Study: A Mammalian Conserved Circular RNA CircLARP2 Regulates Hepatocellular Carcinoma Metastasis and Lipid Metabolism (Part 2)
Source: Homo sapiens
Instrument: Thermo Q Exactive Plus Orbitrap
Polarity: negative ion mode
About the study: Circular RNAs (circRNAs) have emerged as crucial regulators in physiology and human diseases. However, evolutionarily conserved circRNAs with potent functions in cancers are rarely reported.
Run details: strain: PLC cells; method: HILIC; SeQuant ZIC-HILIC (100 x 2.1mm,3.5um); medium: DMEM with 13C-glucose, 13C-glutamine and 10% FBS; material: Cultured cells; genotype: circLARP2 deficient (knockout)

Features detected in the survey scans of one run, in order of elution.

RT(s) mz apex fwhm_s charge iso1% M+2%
321 502.294 7.2e5 2 1 35 22
321 505.304 3.1e5 3 1 41 30
321 374.906 4.8e5 30 - - -
321 594.282 1.9e5 3 1 55 -
322 472.437 1.0e6 2 1 29 -
322 529.304 6.5e5 2 1 37 19
322 467.328 6.3e5 2 1 31 -
322 458.298 2.5e5 2 - - -
322 644.329 2.5e5 2 1 53 -
322 459.302 2.2e5 2 - - -
322 255.233 2.1e5 2 - - -
322 533.309 1.5e5 3 1 44 -
322 552.203 1.5e5 3 - - -
323 520.266 5.3e5 3 1 38 17
323 523.276 3.1e5 2 1 34 -
323 588.253 2.1e5 3 - - -
323 465.322 8.5e5 2 - - -
323 463.315 7.5e5 2 - - -
323 462.312 6.0e5 2 - - -
323 464.318 5.9e5 2 - - -
323 461.308 4.8e5 2 - - -
323 466.325 4.6e5 2 - - -
323 460.305 4.0e5 2 - - -
323 469.335 3.6e5 2 - - -
323 616.362 1.7e5 2 - - -
323 323.259 1.6e5 3 - - -
324 394.890 3.7e5 10 - - -
324 118.927 3.6e5 18 - - -
324 465.213 1.5e5 6 - - -
325 297.243 3.0e5 3 - - -
325 585.410 4.3e5 2 1 13 25
325 841.306 2.3e5 3 1 42 -
326 583.403 1.0e6 2 1 25 -
326 577.383 1.0e6 2 - - -
326 705.331 9.1e5 3 1 33 18
326 509.335 8.9e5 2 1 24 -
326 702.321 7.1e5 3 1 37 24
326 506.325 6.6e5 2 1 36 19
326 575.376 6.4e5 2 - - -
326 574.373 5.3e5 2 - - -
326 556.317 4.9e5 3 1 26 33
326 773.319 4.6e5 2 1 27 18
326 652.292 4.2e5 2 1 38 -
326 770.309 3.4e5 3 1 43 18
326 649.384 2.2e5 2 1 33 75
326 627.314 2.1e5 4 1 22 -
326 647.377 2.0e5 3 - - -
326 723.290 1.9e5 3 1 45 -
326 838.296 1.8e5 3 - - -
326 683.331 1.7e5 6 - - -
326 576.380 9.8e5 2 - - -
326 441.252 6.5e5 7 1 21 -
326 559.328 5.8e5 2 1 31 26
326 655.302 4.9e5 2 1 47 -
326 281.248 4.7e5 2 1 25 -
326 641.287 2.5e5 2 - - -
326 421.226 2.4e5 4 - - -
326 398.230 2.3e5 7 - - -
326 624.305 2.2e5 3 - - -
326 638.276 1.9e5 2 - - -
326 720.280 1.8e5 3 1 52 -
326 645.371 1.5e5 4 - - -
327 422.268 4.2e5 2 1 21 -
327 134.865 2.3e5 14 - - -
328 181.072 6.8e5 500 - - -
328 625.375 5.8e5 3 1 15 -
328 533.312 4.9e5 3 1 31 -
328 687.342 4.0e5 3 - - -
328 639.320 3.4e5 2 1 47 76
328 497.367 3.2e5 2 - - -
328 747.303 2.8e5 4 - - -
328 685.336 2.4e5 4 - - -
328 684.332 2.0e5 3 - - -
328 630.289 1.7e5 3 - - -
328 757.337 1.7e5 4 - - -
328 464.293 1.7e5 2 - - -
328 486.330 1.6e5 2 - - -
328 538.329 1.6e5 3 - - -
328 620.358 1.0e6 3 - - -
328 148.061 8.9e5 45 1 10 -
328 493.353 8.8e5 3 1 51 -
328 618.351 8.6e5 3 - - -
328 491.347 7.9e5 2 - - -
328 495.360 7.3e5 2 1 38 -
328 617.348 7.2e5 3 - - -
328 490.343 6.6e5 2 - - -
328 492.350 5.7e5 3 - - -
328 616.344 5.4e5 3 - - -
328 689.349 4.7e5 3 1 45 71
328 255.233 4.7e5 2 - - -
328 489.340 4.5e5 2 - - -
328 488.337 3.8e5 2 - - -
328 528.309 3.8e5 3 1 33 -
328 615.341 3.7e5 3 - - -
328 637.313 3.2e5 3 - - -
328 487.333 2.9e5 2 - - -
328 257.212 2.7e5 2 - - -
328 681.296 2.5e5 2 1 41 -
328 635.307 2.3e5 2 - - -
328 112.983 2.3e5 3 - - -
328 677.309 2.2e5 4 - - -
328 638.316 2.2e5 3 - - -
328 612.260 2.1e5 2 1 46 -
328 636.310 1.9e5 3 - - -
328 627.381 1.9e5 3 - - -
328 265.266 1.9e5 3 - - -
328 627.278 1.9e5 3 - - -
328 263.259 1.6e5 3 - - -
328 531.321 1.6e5 3 - - -
328 267.273 1.5e5 3 - - -
328 756.333 1.5e5 3 - - -
329 679.316 6.9e5 3 1 32 18
329 686.339 2.6e5 3 - - -
329 622.365 6.7e5 3 - - -
329 693.362 1.8e5 3 - - -
329 535.308 1.6e5 3 - - -
329 612.331 7.2e5 3 1 42 -
329 676.305 6.6e5 3 - - -
329 629.287 5.1e5 3 - - -
329 530.301 4.6e5 4 - - -
329 626.277 4.5e5 3 - - -
329 295.227 3.9e5 3 1 33 -
329 614.338 3.6e5 3 - - -
329 624.371 3.3e5 3 - - -
329 744.293 2.8e5 3 1 34 -
329 688.345 2.7e5 3 - - -
329 657.318 2.1e5 3 1 35 -
329 697.273 2.0e5 3 - - -
329 625.305 1.6e5 5 - - -
329 654.307 1.6e5 3 - - -
329 539.333 1.6e5 3 - - -
329 643.333 1.5e5 2 - - -
329 748.307 1.5e5 3 - - -
330 655.421 4.8e5 2 1 53 -
330 234.010 8.5e5 2 1 11 -
330 132.868 3.7e5 4 - - -
330 615.272 3.1e5 4 1 38 -
330 485.279 2.1e5 5 - - -
330 549.291 8.8e5 2 1 27 23
330 491.337 4.6e5 2 - - -
330 410.237 4.4e5 7 1 19 -
330 493.343 4.4e5 2 - - -
330 134.894 4.4e5 2 - - -
330 578.219 4.3e5 3 1 36 21
330 490.333 4.1e5 2 - - -
330 281.248 3.9e5 3 - - -
330 488.327 3.6e5 2 - - -
330 489.330 3.5e5 2 - - -
330 492.340 3.4e5 2 - - -
330 682.256 3.1e5 2 1 38 -
330 415.322 2.8e5 2 - - -
330 486.320 2.3e5 2 - - -
330 632.226 1.8e5 2 - - -
330 685.266 1.7e5 2 - - -
331 614.269 4.8e5 2 - - -
331 617.279 2.6e5 2 1 41 -
331 215.921 1.9e5 5 - - -
331 581.229 2.3e5 2 1 37 -
331 510.882 2.0e5 3 - - -
331 312.909 9.1e5 5 1 24 -
331 588.897 5.4e5 4 - - -
331 285.877 3.1e5 5 - - -
331 494.346 2.0e5 2 - - -
331 656.885 1.9e5 4 - - -
332 199.851 3.3e5 4 - - -
332 201.859 2.2e5 4 - - -
332 578.870 1.5e5 4 - - -
332 200.859 1.0e6 5 - - -
332 340.940 1.7e5 4 - - -
333 502.294 5.3e5 2 1 40 16
333 255.233 4.5e5 2 - - -
333 565.247 2.9e5 3 - - -
333 897.590 2.0e5 4 - - -
333 505.304 1.7e5 2 - - -
333 601.297 2.8e5 2 1 54 -
333 659.251 2.7e5 2 1 42 27
333 599.289 2.3e5 2 - - -
333 606.212 2.3e5 2 1 56 -
333 526.285 2.0e5 2 - - -
333 600.293 1.8e5 2 - - -
333 564.243 1.7e5 2 - - -
333 301.217 1.6e5 3 - - -
333 513.247 1.5e5 2 - - -
333 533.309 6.7e5 3 1 44 -
333 531.302 5.4e5 3 - - -
333 591.263 5.3e5 3 1 45 24
333 535.316 5.2e5 3 1 28 -
333 160.935 4.6e5 34 - - -
333 532.306 4.5e5 2 - - -
333 555.213 4.5e5 2 1 38 32
333 530.299 4.0e5 3 - - -
333 528.292 3.5e5 2 - - -
333 529.295 3.3e5 3 - - -
333 510.236 2.7e5 2 1 38 -
333 724.228 2.6e5 3 1 46 -
333 603.303 2.3e5 2 1 29 -
333 669.284 1.8e5 3 1 47 64
333 792.216 1.7e5 2 1 35 -
333 597.283 1.5e5 3 - - -
333 552.203 9.0e5 3 1 39 28
